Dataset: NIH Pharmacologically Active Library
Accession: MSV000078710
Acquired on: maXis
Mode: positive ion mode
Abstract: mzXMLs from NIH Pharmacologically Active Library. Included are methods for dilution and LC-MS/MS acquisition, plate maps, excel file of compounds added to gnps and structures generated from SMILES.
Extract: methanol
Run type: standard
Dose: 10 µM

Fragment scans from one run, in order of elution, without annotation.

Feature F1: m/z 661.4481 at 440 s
```text
	661.4427 / 100
	495.2563 / 39
	551.3237 / 28
	383.1293 / 26
	428.8216 / 20
	233.1696 / 19
	226.1179 / 18
	567.8699 / 18
	232.9986 / 17
	336.1240 / 17
	432.9366 / 16
	220.9934 / 16
	203.9462 / 16
	531.3433 / 16
	163.0901 / 15
	439.0334 / 15
	469.0064 / 15
	659.4154 / 15
	400.3277 / 15
	151.0342 / 14
	332.3142 / 14
	505.2271 / 14
	461.9710 / 14
	465.3397 / 14
	184.8805 / 14
	331.6940 / 14
	440.2019 / 14
	92.9105 / 13
```

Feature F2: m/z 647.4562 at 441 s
```text
	647.4587 / 100
	291.1118 / 46
	235.0511 / 31
	442.2919 / 30
	385.2294 / 28
	347.1753 / 27
	441.2876 / 27
	123.0916 / 25
	132.1015 / 25
	537.3826 / 24
	413.2088 / 23
	333.1744 / 23
	163.1103 / 22
	210.1434 / 22
	119.0846 / 21
	387.2032 / 21
	130.1618 / 21
	143.9831 / 21
	104.9473 / 20
	189.1592 / 20
	147.1166 / 19
	159.0157 / 19
	292.1323 / 19
	349.2028 / 19
	133.0801 / 19
	535.3373 / 19
	491.4838 / 18
	234.9569 / 18
```

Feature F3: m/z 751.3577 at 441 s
```text
	209.0918 / 100
	711.3754 / 44
	210.0992 / 42
	709.3865 / 36
	315.1500 / 32
	710.3841 / 32
	693.3658 / 21
	222.0886 / 18
	749.4663 / 16
	747.4891 / 15
	223.0982 / 14
	183.0884 / 14
	695.3492 / 13
	695.3649 / 13
	167.9010 / 12
	712.3545 / 12
	657.3464 / 12
	713.3750 / 12
	507.3136 / 11
	537.4301 / 11
	139.0559 / 10
	537.3859 / 10
	133.0939 / 10
	117.0874 / 10
	211.1053 / 10
	168.0223 / 10
	238.0975 / 10
	447.1694 / 10
```

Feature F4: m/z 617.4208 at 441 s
```text
	240.9568 / 100
	577.3294 / 66
	617.4216 / 49
	578.3320 / 48
	242.9528 / 31
	409.1450 / 31
	170.9346 / 20
	579.3365 / 18
	168.9360 / 17
	176.0362 / 13
	241.9609 / 13
	145.9698 / 12
	269.1338 / 11
	240.8264 / 11
	577.0604 / 11
	538.3893 / 11
	411.1475 / 10
	188.1040 / 10
	240.7708 / 10
	403.1398 / 10
	102.0980 / 10
	136.9375 / 10
	263.0817 / 10
	408.3116 / 10
	568.1729 / 10
	571.4203 / 10
	173.0385 / 10
	224.9393 / 10
```

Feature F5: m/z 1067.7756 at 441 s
```text
	553.3709 / 100
	554.3807 / 64
	537.3938 / 52
	555.3674 / 47
	555.4026 / 38
	539.3997 / 31
	809.5929 / 28
	538.3933 / 23
	551.4143 / 23
	371.9257 / 21
	549.2047 / 19
	552.2923 / 18
	311.0828 / 18
	552.4127 / 17
	557.2570 / 17
	313.1867 / 16
	414.1520 / 16
	461.2736 / 16
	143.0130 / 16
	539.3560 / 16
	592.2827 / 16
	734.1191 / 16
	544.8614 / 16
	386.8312 / 15
	427.3510 / 15
	521.2608 / 15
	474.1914 / 15
	493.5246 / 15
```

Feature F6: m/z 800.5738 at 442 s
```text
	749.3666 / 100
	544.8687 / 73
	543.3727 / 71
	543.8737 / 71
	677.3427 / 66
	750.3798 / 59
	752.3405 / 57
	329.1046 / 55
	750.3325 / 54
	751.3524 / 53
	544.3655 / 48
	545.3473 / 48
	459.2776 / 48
	238.9427 / 45
	460.2757 / 45
	753.3586 / 39
	798.5746 / 39
	162.9348 / 38
	510.1467 / 38
	537.3867 / 37
	545.3639 / 37
	679.3152 / 36
	218.9988 / 33
	748.3726 / 33
	535.4290 / 32
	680.3501 / 32
	768.8455 / 32
	216.9846 / 31
```

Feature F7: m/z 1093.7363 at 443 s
```text
	577.3300 / 100
	579.3298 / 79
	578.3340 / 39
	409.1433 / 37
	580.3314 / 25
	240.9578 / 23
	411.1439 / 22
	242.9557 / 21
	410.1544 / 15
	143.0137 / 11
	186.9455 / 7
	581.3337 / 6
	240.8664 / 6
	582.3343 / 6
	491.3952 / 5
	515.4045 / 5
	576.3239 / 5
	896.5808 / 5
	241.9629 / 4
	384.7277 / 4
	464.2790 / 4
	412.1311 / 4
	577.5526 / 4
	153.0981 / 4
	193.0082 / 4
	521.0378 / 4
	379.1148 / 4
	216.2374 / 4
```

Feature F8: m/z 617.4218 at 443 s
```text
	240.9559 / 100
	577.3253 / 44
	168.9345 / 35
	409.1442 / 35
	242.9549 / 34
	411.1488 / 25
	617.4153 / 23
	410.1557 / 19
	578.3417 / 17
	218.9986 / 17
	317.2635 / 16
	579.3287 / 15
	109.9104 / 14
	189.0906 / 14
	159.1059 / 14
	196.9475 / 14
	232.9839 / 14
	156.1945 / 14
	208.9744 / 14
	474.5335 / 14
	160.9273 / 13
	269.2544 / 13
	57.9454 / 13
	615.5491 / 13
	126.9280 / 13
	206.9728 / 13
	466.5161 / 12
	198.9429 / 12
```

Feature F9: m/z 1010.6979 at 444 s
```text
	537.3917 / 100
	538.3959 / 49
	496.2924 / 49
	497.2988 / 33
	539.3905 / 12
	143.0150 / 7
	95.0813 / 5
	492.8676 / 5
	540.3918 / 5
	111.1158 / 5
	418.2861 / 5
	517.7816 / 5
	339.0898 / 5
	474.3190 / 5
	274.2849 / 5
	330.2275 / 5
	518.4294 / 5
	379.6620 / 5
	161.0301 / 4
	407.2950 / 4
	224.2183 / 4
	360.8813 / 4
	462.4631 / 4
	541.4153 / 4
	144.0190 / 4
	204.1878 / 4
	314.2647 / 4
	498.3786 / 4
```

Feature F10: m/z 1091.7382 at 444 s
```text
	577.3314 / 100
	579.3301 / 45
	409.1424 / 35
	578.3379 / 34
	240.9580 / 27
	580.3312 / 24
	411.1410 / 20
	242.9572 / 17
	412.1473 / 6
	410.1501 / 5
	329.2059 / 5
	581.3229 / 4
	143.0178 / 4
	244.7778 / 4
	106.0718 / 4
	577.0082 / 4
	482.9742 / 4
	153.1020 / 3
	308.7285 / 3
	367.1585 / 3
	537.3837 / 3
	91.9078 / 3
	144.0142 / 3
	336.3903 / 3
	478.4880 / 3
	222.9089 / 3
	292.3503 / 3
	330.2383 / 3
```

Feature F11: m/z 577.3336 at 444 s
```text
	240.9530 / 100
	242.9544 / 59
	143.0157 / 52
	574.4009 / 50
	409.1334 / 31
	411.1526 / 30
	168.9389 / 25
	135.0784 / 24
	239.1431 / 23
	69.9226 / 22
	509.2660 / 22
	101.8568 / 21
	412.1425 / 21
	403.1801 / 20
	186.9471 / 19
	575.4115 / 19
	140.9447 / 18
	393.2269 / 18
	236.9872 / 18
	393.3138 / 17
	575.5748 / 17
	188.9486 / 16
	410.1359 / 16
	426.4877 / 16
	445.2609 / 16
	156.1752 / 16
	241.1881 / 16
	192.1853 / 14
```

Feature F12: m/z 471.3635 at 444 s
```text
	471.3628 / 100
	362.1737 / 29
	457.3154 / 23
	98.0976 / 22
	123.1116 / 21
	193.1855 / 20
	203.1737 / 19
	426.3480 / 18
	95.0852 / 17
	127.1526 / 17
	193.1274 / 15
	250.0593 / 15
	306.1265 / 14
	163.1383 / 14
	226.1598 / 14
	201.1503 / 13
	469.4275 / 13
	187.1472 / 13
	431.2485 / 12
	299.1137 / 11
	329.3094 / 11
	369.1941 / 11
	468.4577 / 10
	96.9184 / 10
	306.8568 / 5
```
